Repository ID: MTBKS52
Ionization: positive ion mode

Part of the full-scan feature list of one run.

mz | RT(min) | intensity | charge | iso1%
318.160 | 2.54 | 1.2e1 | - | -
111.018 | 2.55 | 1.6e1 | - | -
149.059 | 2.55 | 4.6e1 | - | -
145.928 | 2.55 | 1.1e1 | - | -
131.050 | 2.56 | 5.3e1 | - | -
159.966 | 2.58 | 1.1e1 | - | -
379.155 | 2.59 | 4.9e1 | - | -
179.071 | 2.59 | 2.2e1 | - | -
195.117 | 2.59 | 1.2e1 | - | -
100.075 | 2.59 | 1.2e1 | - | -
113.962 | 2.60 | 4.4e1 | - | -
128.953 | 2.61 | 4.3e1 | - | -
434.159 | 2.61 | 1.9e1 | - | -
344.077 | 2.61 | 1.8e1 | - | -
145.932 | 2.61 | 1.1e1 | - | -
206.045 | 2.63 | 2.1e1 | - | -
111.022 | 2.65 | 2.0e1 | - | -
155.034 | 2.66 | 3.9e1 | - | -
169.050 | 2.66 | 2.0e1 | - | -
203.137 | 2.66 | 4.8e1 | - | -
217.105 | 2.66 | 4.1e1 | - | -
249.128 | 2.67 | 2.5e1 | - | -
123.045 | 2.67 | 2.1e1 | - | -
171.068 | 2.67 | 1.8e1 | - | -
290.067 | 2.67 | 1.4e1 | - | -
165.053 | 2.68 | 2.8e1 | - | -
128.955 | 2.69 | 3.5e1 | - | -
111.980 | 2.71 | 1.2e1 | - | -
186.957 | 2.72 | 2.8e1 | - | -
290.169 | 2.74 | 1.3e1 | - | -
158.081 | 2.77 | 1.3e1 | - | -
115.966 | 2.77 | 1.1e1 | - | -
404.146 | 2.77 | 1.7e1 | - | -
114.969 | 2.77 | 1.1e1 | - | -
159.029 | 2.78 | 2.8e1 | - | -
330.992 | 2.79 | 2.5e1 | - | -
128.951 | 2.82 | 4.1e1 | - | -
128.953 | 2.86 | 4.3e1 | - | -
401.204 | 2.88 | 1.6e1 | - | -
186.955 | 2.88 | 1.9e1 | - | -
111.018 | 2.89 | 2.0e1 | - | -
111.983 | 2.89 | 1.2e1 | - | -
141.959 | 2.90 | 3.3e1 | - | -
130.966 | 2.91 | 4.9e1 | - | -
243.134 | 2.93 | 4.9e1 | - | -
342.203 | 2.93 | 4.3e1 | 1 | 12
328.192 | 2.95 | 1.1e1 | - | -
114.971 | 2.97 | 1.3e1 | - | -
128.951 | 3.00 | 4.4e1 | - | -
145.935 | 3.00 | 1.1e1 | - | -
141.960 | 3.02 | 3.2e1 | - | -
261.135 | 3.04 | 1.8e1 | - | -
757.169 | 3.06 | 1.6e1 | - | -
186.955 | 3.08 | 2.4e1 | - | -
231.170 | 3.09 | 4.6e1 | - | -
253.119 | 3.09 | 4.4e1 | - | -
259.037 | 3.11 | 1.8e1 | - | -
116.070 | 3.11 | 1.1e1 | - | -
139.026 | 3.11 | 1.1e1 | - | -
229.151 | 3.13 | 5.6e1 | - | -
379.128 | 3.13 | 1.7e1 | - | -
332.187 | 3.15 | 2.3e1 | - | -
111.981 | 3.15 | 1.4e1 | - | -
141.960 | 3.16 | 3.6e1 | - | -
115.966 | 3.16 | 1.1e1 | - | -
303.145 | 3.17 | 1.3e1 | - | -
886.221 | 3.18 | 1.1e1 | - | -
700.155 | 3.19 | 2.0e1 | - | -
192.064 | 3.20 | 2.6e1 | - | -
146.062 | 3.20 | 3.2e1 | - | -
114.971 | 3.21 | 1.1e1 | - | -
442.019 | 3.22 | 1.9e1 | - | -
483.045 | 3.23 | 3.5e1 | - | -
186.954 | 3.23 | 2.1e1 | - | -
295.170 | 3.23 | 1.8e1 | - | -
165.055 | 3.23 | 1.8e1 | - | -
113.059 | 3.23 | 1.8e1 | - | -
140.048 | 3.23 | 1.6e1 | - | -
267.134 | 3.24 | 2.9e1 | - | -
599.154 | 3.25 | 2.2e1 | - | -
110.018 | 3.28 | 1.1e1 | - | -
727.207 | 3.29 | 1.5e1 | - | -
494.158 | 3.30 | 3.0e1 | - | -
305.151 | 3.33 | 1.7e1 | - | -
261.142 | 3.34 | 3.9e1 | - | -
757.209 | 3.35 | 5.9e1 | - | -
141.960 | 3.35 | 3.6e1 | - | -
112.955 | 3.36 | 1.1e1 | - | -
730.163 | 3.37 | 3.9e1 | - | -
581.149 | 3.37 | 1.6e1 | - | -
169.981 | 3.37 | 1.1e1 | - | -
115.968 | 3.40 | 1.1e1 | - | -
599.151 | 3.41 | 4.2e1 | - | -
159.967 | 3.42 | 1.3e1 | - | -
130.966 | 3.44 | 5.1e1 | - | -
186.957 | 3.44 | 2.4e1 | - | -
115.963 | 3.48 | 1.2e1 | - | -
197.079 | 3.48 | 1.1e1 | - | -
112.014 | 3.48 | 1.4e1 | - | -
117.932 | 3.49 | 1.2e1 | - | -
259.110 | 3.50 | 1.4e1 | - | -
111.980 | 3.51 | 1.3e1 | - | -
113.964 | 3.53 | 5.6e1 | - | -
115.967 | 3.53 | 1.2e1 | - | -
457.109 | 3.54 | 3.7e1 | - | -
334.034 | 3.56 | 5.7e1 | - | -
127.075 | 3.56 | 4.7e1 | - | -
363.099 | 3.57 | 2.4e1 | - | -
111.984 | 3.58 | 1.1e1 | - | -
295.124 | 3.59 | 3.0e1 | - | -
186.956 | 3.59 | 2.2e1 | - | -
145.933 | 3.59 | 1.1e1 | - | -
1183.282 | 3.60 | 4.4e1 | - | -
619.100 | 3.60 | 3.1e1 | - | -
924.624 | 3.60 | 1.5e1 | - | -
604.132 | 3.61 | 5.6e1 | - | -
609.101 | 3.61 | 2.2e1 | - | -
318.033 | 3.61 | 1.7e1 | - | -
634.053 | 3.62 | 5.3e1 | - | -
438.186 | 3.64 | 4.8e1 | - | -
130.159 | 3.64 | 1.2e1 | - | -
111.019 | 3.65 | 2.8e1 | - | -
728.193 | 3.65 | 1.3e1 | - | -
111.017 | 3.66 | 2.6e1 | - | -
565.165 | 3.66 | 1.3e1 | - | -
489.091 | 3.67 | 1.9e1 | - | -
391.096 | 3.69 | 2.4e1 | - | -
147.046 | 3.70 | 2.3e1 | - | -
655.183 | 3.70 | 1.5e1 | - | -
773.209 | 3.71 | 5.1e1 | - | -
621.209 | 3.71 | 2.7e1 | - | -
128.950 | 3.72 | 4.6e1 | - | -
115.965 | 3.72 | 1.6e1 | - | -
186.959 | 3.77 | 2.5e1 | - | -
743.193 | 3.79 | 3.7e1 | - | -
604.136 | 3.81 | 6.1e1 | - | -
1216.220 | 3.81 | 4.2e1 | - | -
1796.366 | 3.81 | 2.0e1 | - | -
724.060 | 3.81 | 1.7e1 | - | -
634.560 | 3.81 | 1.6e1 | - | -
1763.424 | 3.81 | 1.3e1 | - | -
1218.238 | 3.81 | 1.1e1 | - | -
597.147 | 3.81 | 6.1e1 | - | -
681.074 | 3.81 | 4.1e1 | - | -
338.546 | 3.81 | 3.7e1 | - | -
1163.302 | 3.81 | 3.4e1 | - | -
318.202 | 3.81 | 1.7e1 | - | -
620.100 | 3.81 | 1.3e1 | - | -
676.075 | 3.82 | 1.3e1 | - | -
130.968 | 3.83 | 3.9e1 | - | -
177.054 | 3.83 | 2.1e1 | - | -
157.999 | 3.85 | 1.2e1 | - | -
408.172 | 3.86 | 6.0e1 | - | -
339.040 | 3.86 | 1.5e1 | - | -
1741.429 | 3.86 | 6.1e1 | - | -
585.141 | 3.86 | 5.0e1 | - | -
607.593 | 3.86 | 4.2e1 | - | -
1743.407 | 3.86 | 3.1e1 | - | -
318.029 | 3.86 | 2.2e1 | - | -
585.936 | 3.86 | 1.4e1 | - | -
683.066 | 3.86 | 1.1e1 | - | -
597.135 | 3.87 | 4.1e1 | - | -
1168.271 | 3.88 | 3.9e1 | - | -
600.602 | 3.88 | 3.0e1 | 2 | 53
302.205 | 3.88 | 1.8e1 | - | -
1129.302 | 3.89 | 5.6e1 | - | -
215.071 | 3.91 | 1.7e1 | - | -
666.077 | 3.92 | 5.7e1 | - | -
1884.365 | 3.92 | 2.7e1 | - | -
625.141 | 3.92 | 2.7e1 | - | -
385.120 | 3.92 | 2.3e1 | - | -
754.056 | 3.92 | 1.5e1 | - | -
627.148 | 3.93 | 6.1e1 | - | -
1832.457 | 3.93 | 5.2e1 | - | -
667.087 | 3.93 | 4.5e1 | - | -
649.115 | 3.93 | 3.9e1 | - | -
545.040 | 3.93 | 3.3e1 | - | -
969.639 | 3.93 | 1.8e1 | 2 | 72
545.029 | 3.94 | 4.3e1 | - | -
447.085 | 3.94 | 4.2e1 | - | -
1245.274 | 3.94 | 2.2e1 | - | -
616.998 | 3.94 | 1.3e1 | - | -
515.135 | 3.95 | 5.4e1 | - | -
110.017 | 3.95 | 1.2e1 | - | -
758.226 | 3.97 | 3.6e1 | - | -
727.200 | 3.97 | 3.3e1 | - | -
141.958 | 3.99 | 3.3e1 | - | -
635.289 | 4.00 | 1.3e1 | - | -
130.967 | 4.01 | 5.0e1 | - | -
338.059 | 4.01 | 1.5e1 | - | -
409.178 | 4.02 | 1.1e1 | - | -
411.200 | 4.03 | 2.2e1 | - | -
111.021 | 4.03 | 2.6e1 | - | -
191.144 | 4.03 | 2.2e1 | - | -
112.959 | 4.03 | 1.1e1 | - | -
653.794 | 4.04 | 2.9e1 | - | -
561.040 | 4.05 | 2.4e1 | - | -
433.108 | 4.06 | 4.9e1 | - | -
451.123 | 4.06 | 3.6e1 | - | -
665.075 | 4.06 | 2.5e1 | - | -
432.275 | 4.06 | 2.3e1 | - | -
110.016 | 4.06 | 1.1e1 | - | -
957.126 | 4.07 | 5.6e1 | - | -
451.015 | 4.08 | 2.1e1 | - | -
699.109 | 4.09 | 5.9e1 | - | -
436.014 | 4.09 | 4.4e1 | - | -
293.062 | 4.09 | 3.9e1 | - | -
304.165 | 4.09 | 2.5e1 | - | -
613.151 | 4.09 | 2.4e1 | - | -
435.007 | 4.10 | 2.0e1 | - | -
151.039 | 4.13 | 4.9e1 | - | -
691.646 | 4.14 | 1.6e1 | - | -
159.102 | 4.14 | 3.8e1 | - | -
445.112 | 4.15 | 3.2e1 | - | -
111.021 | 4.15 | 2.1e1 | - | -
610.259 | 4.15 | 1.2e1 | - | -
603.100 | 4.16 | 3.8e1 | - | -
330.549 | 4.16 | 2.9e1 | - | -
957.145 | 4.16 | 1.8e1 | - | -
584.119 | 4.16 | 1.6e1 | - | -
592.108 | 4.17 | 4.6e1 | - | -
1748.367 | 4.17 | 3.1e1 | - | -
568.631 | 4.17 | 3.1e1 | - | -
568.866 | 4.17 | 2.2e1 | - | -
1167.225 | 4.17 | 1.5e1 | - | -
1154.286 | 4.17 | 1.4e1 | - | -
528.038 | 4.17 | 1.1e1 | - | -
665.069 | 4.18 | 3.4e1 | - | -
664.071 | 4.19 | 4.2e1 | - | -
581.146 | 4.19 | 1.7e1 | - | -
115.961 | 4.19 | 1.2e1 | - | -
181.050 | 4.19 | 4.5e1 | - | -
303.137 | 4.19 | 1.6e1 | - | -
111.981 | 4.21 | 1.6e1 | - | -
593.144 | 4.22 | 2.3e1 | - | -
757.203 | 4.23 | 4.7e1 | - | -
186.955 | 4.24 | 2.3e1 | - | -
111.020 | 4.25 | 2.9e1 | - | -
168.063 | 4.26 | 2.2e1 | - | -
128.949 | 4.27 | 3.4e1 | - | -
449.108 | 4.28 | 5.1e1 | - | -
595.738 | 4.29 | 5.7e1 | - | -
1836.380 | 4.29 | 5.0e1 | - | -
651.084 | 4.29 | 4.8e1 | - | -
529.036 | 4.29 | 4.1e1 | - | -
1189.307 | 4.29 | 3.6e1 | - | -
1839.416 | 4.29 | 3.3e1 | - | -
738.060 | 4.29 | 1.9e1 | - | -
651.073 | 4.30 | 4.8e1 | - | -
614.127 | 4.30 | 2.4e1 | - | -
1838.369 | 4.30 | 2.2e1 | - | -
945.651 | 4.30 | 2.1e1 | 1 | 62
326.042 | 4.30 | 1.5e1 | - | -
340.079 | 4.31 | 1.2e1 | - | -
787.223 | 4.34 | 2.0e1 | 1 | 70
611.162 | 4.36 | 3.7e1 | - | -
111.017 | 4.36 | 2.8e1 | - | -
141.955 | 4.36 | 2.3e1 | - | -
112.014 | 4.37 | 1.3e1 | - | -
427.027 | 4.38 | 2.1e1 | - | -
169.976 | 4.38 | 1.1e1 | - | -
355.094 | 4.39 | 2.6e1 | - | -
411.059 | 4.39 | 2.5e1 | - | -
147.043 | 4.39 | 2.1e1 | - | -
608.957 | 4.39 | 1.3e1 | - | -
105.033 | 4.40 | 5.8e1 | - | -
755.173 | 4.40 | 4.5e1 | - | -
772.183 | 4.40 | 1.7e1 | - | -
773.193 | 4.41 | 1.9e1 | - | -
525.288 | 4.41 | 1.8e1 | - | -
791.216 | 4.41 | 4.9e1 | - | -
1464.272 | 4.42 | 3.5e1 | 1 | 103
785.188 | 4.42 | 3.4e1 | - | -
373.242 | 4.42 | 2.9e1 | - | -
786.177 | 4.42 | 2.7e1 | - | -
651.614 | 4.42 | 2.6e1 | - | -
1250.360 | 4.42 | 2.6e1 | - | -
1573.414 | 4.42 | 2.5e1 | - | -
1873.520 | 4.42 | 1.5e1 | - | -
1575.417 | 4.42 | 1.4e1 | - | -
630.172 | 4.43 | 4.8e1 | - | -
801.173 | 4.43 | 4.7e1 | - | -
841.117 | 4.43 | 4.4e1 | - | -
663.127 | 4.43 | 4.3e1 | - | -
720.093 | 4.44 | 1.1e1 | - | -
579.164 | 4.45 | 5.3e1 | - | -
219.100 | 4.45 | 4.1e1 | - | -
591.196 | 4.46 | 1.1e1 | - | -
111.018 | 4.47 | 3.2e1 | - | -
804.422 | 4.47 | 1.7e1 | - | -
202.089 | 4.47 | 1.1e1 | - | -
339.067 | 4.48 | 1.5e1 | - | -
112.959 | 4.48 | 1.1e1 | - | -
360.146 | 4.48 | 1.1e1 | - | -
736.728 | 4.49 | 3.9e1 | 3 | 97
611.152 | 4.49 | 3.6e1 | - | -
577.150 | 4.50 | 3.1e1 | - | -
111.983 | 4.50 | 2.2e1 | - | -
171.992 | 4.50 | 1.1e1 | - | -
801.217 | 4.51 | 5.6e1 | - | -
110.019 | 4.52 | 1.2e1 | - | -
581.160 | 4.52 | 1.3e1 | - | -
682.133 | 4.53 | 4.2e1 | - | -
579.169 | 4.54 | 4.7e1 | - | -
201.122 | 4.54 | 1.6e1 | - | -
139.024 | 4.54 | 1.2e1 | - | -
415.098 | 4.57 | 2.7e1 | 1 | 41
423.117 | 4.57 | 2.3e1 | - | -
593.150 | 4.57 | 3.8e1 | - | -
496.209 | 4.57 | 2.7e1 | - | -
110.017 | 4.58 | 1.2e1 | - | -
158.002 | 4.58 | 1.2e1 | - | -
609.178 | 4.59 | 5.5e1 | - | -
115.966 | 4.60 | 1.4e1 | - | -
141.959 | 4.62 | 3.1e1 | - | -
370.239 | 4.63 | 3.7e1 | - | -
163.135 | 4.63 | 2.3e1 | - | -
233.081 | 4.64 | 2.6e1 | - | -
538.231 | 4.66 | 5.8e1 | - | -
559.154 | 4.66 | 2.8e1 | - | -
112.016 | 4.66 | 1.3e1 | - | -
609.170 | 4.67 | 4.1e1 | - | -
235.179 | 4.67 | 1.1e1 | - | -
609.178 | 4.68 | 4.8e1 | - | -
565.155 | 4.68 | 1.7e1 | - | -
171.997 | 4.68 | 1.1e1 | - | -
111.987 | 4.68 | 1.5e1 | - | -
577.149 | 4.69 | 4.6e1 | - | -
540.233 | 4.69 | 1.8e1 | - | -
331.151 | 4.70 | 4.8e1 | - | -
545.198 | 4.70 | 3.1e1 | - | -
469.184 | 4.71 | 1.4e1 | - | -
186.957 | 4.72 | 3.1e1 | - | -
145.930 | 4.73 | 1.2e1 | - | -
141.961 | 4.75 | 2.7e1 | - | -
831.232 | 4.75 | 2.2e1 | - | -
735.885 | 4.75 | 1.1e1 | - | -
344.251 | 4.76 | 2.1e1 | - | -
480.126 | 4.77 | 2.0e1 | - | -
169.979 | 4.77 | 1.1e1 | - | -
141.956 | 4.79 | 3.2e1 | - | -
112.013 | 4.79 | 1.4e1 | - | -
577.153 | 4.80 | 5.3e1 | - | -
577.144 | 4.81 | 4.4e1 | - | -
758.013 | 4.83 | 2.5e1 | 3 | 114
171.994 | 4.85 | 1.1e1 | - | -
833.201 | 4.85 | 4.3e1 | - | -
815.202 | 4.85 | 3.8e1 | 1 | 50
812.664 | 4.85 | 3.2e1 | - | -
1624.346 | 4.85 | 3.0e1 | - | -
679.083 | 4.85 | 2.6e1 | - | -
828.162 | 4.85 | 2.5e1 | - | -
1572.415 | 4.86 | 4.1e1 | - | -
1574.423 | 4.86 | 1.7e1 | - | -
884.096 | 4.86 | 1.4e1 | - | -
1564.343 | 4.87 | 5.2e1 | 1 | 90
1571.431 | 4.87 | 4.9e1 | - | -
1263.334 | 4.87 | 3.9e1 | - | -
413.061 | 4.87 | 3.9e1 | - | -
770.450 | 4.87 | 3.0e1 | - | -
1543.428 | 4.87 | 2.9e1 | - | -
1593.402 | 4.87 | 2.3e1 | - | -
826.139 | 4.88 | 6.0e1 | - | -
797.658 | 4.88 | 4.2e1 | 2 | 90
770.723 | 4.88 | 3.4e1 | - | -
1597.333 | 4.88 | 3.1e1 | - | -
1511.375 | 4.88 | 2.7e1 | - | -
829.143 | 4.88 | 2.6e1 | - | -
783.153 | 4.88 | 2.6e1 | - | -
1628.384 | 4.88 | 1.2e1 | - | -
177.051 | 4.89 | 4.6e1 | - | -
824.619 | 4.89 | 1.8e1 | - | -
479.089 | 4.89 | 1.3e1 | - | -
414.564 | 4.89 | 1.1e1 | - | -
785.184 | 4.90 | 3.3e1 | 1 | 73
648.064 | 4.90 | 3.1e1 | - | -
790.672 | 4.90 | 1.3e1 | - | -
385.129 | 4.90 | 5.6e1 | - | -
625.172 | 4.90 | 3.5e1 | - | -
509.123 | 4.91 | 4.9e1 | - | -
112.017 | 4.92 | 1.9e1 | - | -
510.117 | 4.92 | 1.3e1 | - | -
463.118 | 4.93 | 2.3e1 | - | -
128.951 | 4.94 | 4.7e1 | - | -
115.963 | 4.94 | 1.5e1 | - | -
516.156 | 4.96 | 2.9e1 | - | -
567.161 | 4.96 | 5.3e1 | - | -
401.154 | 4.97 | 3.7e1 | - | -
273.164 | 4.97 | 1.8e1 | - | -
595.163 | 4.98 | 5.4e1 | - | -
186.958 | 4.98 | 3.1e1 | - | -
685.185 | 4.98 | 1.1e1 | - | -
145.925 | 4.99 | 1.1e1 | - | -
100.506 | 5.01 | 1.1e1 | - | -
569.314 | 5.03 | 5.2e1 | 2 | 64
515.181 | 5.03 | 2.7e1 | - | -
661.166 | 5.04 | 3.6e1 | - | -
638.174 | 5.04 | 2.3e1 | - | -
273.169 | 5.05 | 1.2e1 | - | -
594.262 | 5.07 | 2.2e1 | - | -
